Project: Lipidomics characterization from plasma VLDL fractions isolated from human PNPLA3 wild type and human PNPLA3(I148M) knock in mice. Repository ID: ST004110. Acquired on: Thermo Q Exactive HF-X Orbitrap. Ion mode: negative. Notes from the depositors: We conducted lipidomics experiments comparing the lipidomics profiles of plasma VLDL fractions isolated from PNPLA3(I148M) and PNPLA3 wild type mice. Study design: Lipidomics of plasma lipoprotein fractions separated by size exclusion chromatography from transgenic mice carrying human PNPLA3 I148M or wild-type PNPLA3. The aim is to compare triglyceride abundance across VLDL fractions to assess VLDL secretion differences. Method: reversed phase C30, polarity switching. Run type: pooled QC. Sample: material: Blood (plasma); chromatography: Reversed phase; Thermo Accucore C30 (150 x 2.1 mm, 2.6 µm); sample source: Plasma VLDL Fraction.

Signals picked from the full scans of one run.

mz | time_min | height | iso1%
688.958 | 22.88 | 2.8e5 | -
225.118 | 22.88 | 1.6e5 | -
460.892 | 22.88 | 1.0e5 | -
426.951 | 22.88 | 9.3e4 | -
915.950 | 22.89 | 9.9e4 | -
710.677 | 22.90 | 1.2e5 | -
300.976 | 22.90 | 1.2e5 | -
401.326 | 22.90 | 9.3e4 | -
248.827 | 22.90 | 1.3e5 | -
494.971 | 22.93 | 1.0e5 | -
472.407 | 22.94 | 1.1e5 | 63
929.964 | 22.95 | 9.6e4 | -
544.967 | 22.97 | 9.1e4 | -
248.937 | 22.98 | 1.7e5 | -
986.026 | 22.98 | 1.0e5 | -
444.973 | 22.98 | 9.2e4 | -
248.949 | 23.00 | 1.8e5 | -
247.980 | 23.00 | 1.0e5 | -
304.126 | 23.00 | 1.0e5 | -
317.232 | 23.00 | 9.1e4 | -
637.617 | 23.00 | 1.0e5 | -
247.794 | 23.02 | 9.9e4 | -
333.938 | 23.03 | 1.1e5 | -
250.161 | 23.03 | 1.1e5 | -
402.985 | 23.03 | 9.6e4 | -
401.099 | 23.03 | 9.5e4 | -
384.948 | 23.04 | 1.2e5 | -
471.943 | 23.04 | 1.0e5 | -
249.002 | 23.05 | 3.8e5 | -
641.598 | 23.05 | 2.1e5 | -
948.941 | 23.05 | 1.0e5 | -
249.023 | 23.07 | 9.5e4 | -
460.892 | 23.07 | 9.3e4 | -
225.118 | 23.08 | 1.4e5 | -
656.948 | 23.08 | 9.2e4 | -
1127.008 | 23.08 | 1.0e5 | -
494.971 | 23.08 | 9.5e4 | -
765.734 | 23.09 | 1.9e5 | -
232.932 | 23.09 | 1.5e5 | -
581.554 | 23.09 | 1.0e5 | -
780.753 | 23.10 | 3.0e5 | -
245.989 | 23.11 | 9.2e4 | -
394.976 | 23.11 | 9.2e4 | -
891.875 | 23.11 | 2.5e5 | -
344.091 | 23.11 | 1.2e5 | -
249.439 | 23.11 | 1.1e5 | -
469.914 | 23.11 | 1.0e5 | -
375.164 | 23.11 | 1.0e5 | -
527.444 | 23.12 | 9.4e4 | -
693.679 | 23.12 | 9.1e4 | -
1098.977 | 23.15 | 9.7e4 | -
697.660 | 23.15 | 1.9e5 | -
1126.005 | 23.15 | 1.1e5 | -
315.082 | 23.15 | 9.3e4 | -
248.936 | 23.16 | 1.6e5 | -
383.353 | 23.16 | 1.4e5 | -
947.937 | 23.16 | 1.1e5 | -
225.123 | 23.18 | 1.2e5 | -
766.737 | 23.18 | 1.1e5 | -
258.121 | 23.18 | 1.0e5 | -
456.898 | 23.19 | 1.5e5 | -
665.648 | 23.19 | 1.0e5 | -
401.326 | 23.20 | 9.5e4 | -
920.910 | 23.21 | 1.1e5 | -
849.827 | 23.21 | 1.1e5 | -
809.786 | 23.22 | 1.0e5 | -
901.934 | 23.23 | 1.1e5 | -
472.911 | 23.23 | 1.0e5 | -
916.953 | 23.24 | 9.0e4 | -
226.963 | 23.25 | 1.2e5 | -
466.945 | 23.25 | 1.1e5 | -
710.648 | 23.25 | 9.9e4 | -
402.985 | 23.25 | 9.9e4 | -
225.115 | 23.25 | 9.4e4 | -
225.119 | 23.25 | 1.4e5 | -
764.760 | 23.25 | 1.0e5 | -
248.830 | 23.26 | 1.3e5 | -
237.088 | 23.26 | 1.1e5 | -
426.404 | 23.26 | 9.6e4 | -
220.877 | 23.27 | 1.3e5 | -
257.126 | 23.27 | 1.1e5 | -
525.452 | 23.28 | 1.0e5 | -
202.918 | 23.29 | 1.0e5 | -
247.094 | 23.29 | 1.1e5 | -
226.964 | 23.29 | 1.1e5 | -
317.965 | 23.29 | 1.0e5 | -
609.564 | 23.30 | 1.2e5 | -
693.679 | 23.30 | 1.0e5 | -
245.989 | 23.30 | 9.7e4 | -
494.971 | 23.31 | 1.1e5 | -
262.124 | 23.31 | 1.0e5 | -
854.962 | 23.31 | 1.0e5 | -
720.733 | 23.32 | 1.0e5 | -
247.794 | 23.33 | 1.4e5 | -
225.122 | 23.33 | 1.3e5 | -
710.676 | 23.33 | 1.2e5 | -
656.949 | 23.33 | 1.0e5 | -
1126.005 | 23.33 | 9.7e4 | -
943.981 | 23.34 | 9.1e4 | -
510.882 | 23.35 | 1.2e5 | -
469.426 | 23.35 | 9.1e4 | -
248.944 | 23.36 | 3.4e5 | -
378.919 | 23.36 | 1.2e5 | -
253.089 | 23.37 | 9.6e4 | -
331.113 | 23.38 | 9.7e4 | -
1029.874 | 23.38 | 9.2e4 | -
200.919 | 23.39 | 9.6e4 | -
859.887 | 23.40 | 9.4e4 | -
286.116 | 23.41 | 9.6e4 | -
486.952 | 23.42 | 1.3e5 | -
248.827 | 23.42 | 1.2e5 | -
736.586 | 23.42 | 1.0e5 | -
831.855 | 23.42 | 1.0e5 | -
248.949 | 23.43 | 2.7e5 | -
524.513 | 23.43 | 1.3e5 | -
1127.008 | 23.43 | 1.3e5 | -
817.840 | 23.43 | 1.1e5 | -
315.103 | 23.43 | 9.2e4 | -
835.813 | 23.44 | 3.3e5 | -
753.723 | 23.44 | 1.4e5 | -
278.111 | 23.44 | 1.1e5 | -
239.129 | 23.44 | 9.4e4 | -
594.964 | 23.44 | 9.1e4 | -
484.446 | 23.45 | 1.2e5 | -
512.477 | 23.45 | 1.1e5 | -
887.918 | 23.45 | 9.5e4 | -
358.086 | 23.45 | 9.2e4 | -
225.123 | 23.46 | 1.2e5 | -
345.983 | 23.46 | 1.2e5 | -
282.943 | 23.46 | 9.8e4 | -
384.084 | 23.46 | 9.1e4 | -
412.388 | 23.46 | 9.1e4 | -
859.887 | 23.47 | 1.1e5 | -
714.625 | 23.47 | 1.1e5 | -
315.143 | 23.47 | 9.8e4 | -
313.047 | 23.48 | 1.2e5 | -
284.943 | 23.48 | 1.1e5 | -
226.963 | 23.48 | 1.1e5 | -
333.938 | 23.48 | 1.0e5 | -
744.599 | 23.48 | 9.0e4 | -
929.966 | 23.49 | 9.7e4 | -
245.989 | 23.49 | 9.3e4 | -
492.856 | 23.50 | 1.5e5 | -
458.392 | 23.50 | 1.4e5 | -
819.818 | 23.50 | 1.1e5 | -
276.104 | 23.50 | 1.0e5 | -
580.576 | 23.50 | 9.3e4 | -
781.755 | 23.51 | 1.5e5 | -
249.010 | 23.53 | 1.6e5 | -
807.781 | 23.54 | 3.7e5 | -
262.124 | 23.54 | 1.1e5 | -
226.965 | 23.54 | 1.1e5 | -
873.902 | 23.56 | 1.3e5 | -
766.737 | 23.56 | 1.0e5 | -
548.883 | 23.56 | 9.7e4 | -
243.060 | 23.57 | 1.0e5 | -
710.677 | 23.58 | 1.4e5 | -
490.859 | 23.58 | 1.1e5 | -
358.086 | 23.58 | 9.1e4 | -
570.517 | 23.59 | 2.6e5 | -
486.423 | 23.59 | 2.6e5 | -
725.692 | 23.59 | 1.7e5 | -
250.161 | 23.59 | 1.3e5 | -
247.793 | 23.59 | 1.1e5 | -
901.934 | 23.60 | 9.7e4 | -
439.889 | 23.60 | 9.0e4 | -
681.641 | 23.61 | 2.9e5 | -
288.140 | 23.61 | 9.1e4 | -
566.560 | 23.61 | 1.0e5 | -
859.886 | 23.61 | 1.0e5 | -
808.784 | 23.62 | 2.5e5 | -
505.904 | 23.63 | 9.5e4 | -
1069.944 | 23.63 | 9.5e4 | -
819.818 | 23.63 | 9.1e4 | -
248.945 | 23.64 | 3.0e5 | -
852.965 | 23.65 | 1.5e5 | -
624.603 | 23.65 | 1.1e5 | -
444.973 | 23.65 | 9.4e4 | -
522.911 | 23.66 | 1.3e5 | -
249.014 | 23.66 | 1.3e5 | -
262.989 | 23.66 | 1.2e5 | -
208.072 | 23.66 | 9.8e4 | -
288.140 | 23.67 | 1.0e5 | -
460.892 | 23.68 | 1.0e5 | -
1029.873 | 23.68 | 9.9e4 | -
344.091 | 23.68 | 9.6e4 | -
249.009 | 23.70 | 1.9e5 | -
544.967 | 23.70 | 1.1e5 | -
249.023 | 23.70 | 1.0e5 | -
317.232 | 23.70 | 9.5e4 | -
250.161 | 23.70 | 9.5e4 | -
596.572 | 23.71 | 9.7e4 | -
303.132 | 23.71 | 9.5e4 | -
831.855 | 23.72 | 9.3e4 | -
757.648 | 23.74 | 9.6e4 | -
286.116 | 23.75 | 9.8e4 | -
255.110 | 23.75 | 9.2e4 | -
315.082 | 23.75 | 9.5e4 | -
248.729 | 23.76 | 2.5e5 | -
249.023 | 23.77 | 1.0e5 | -
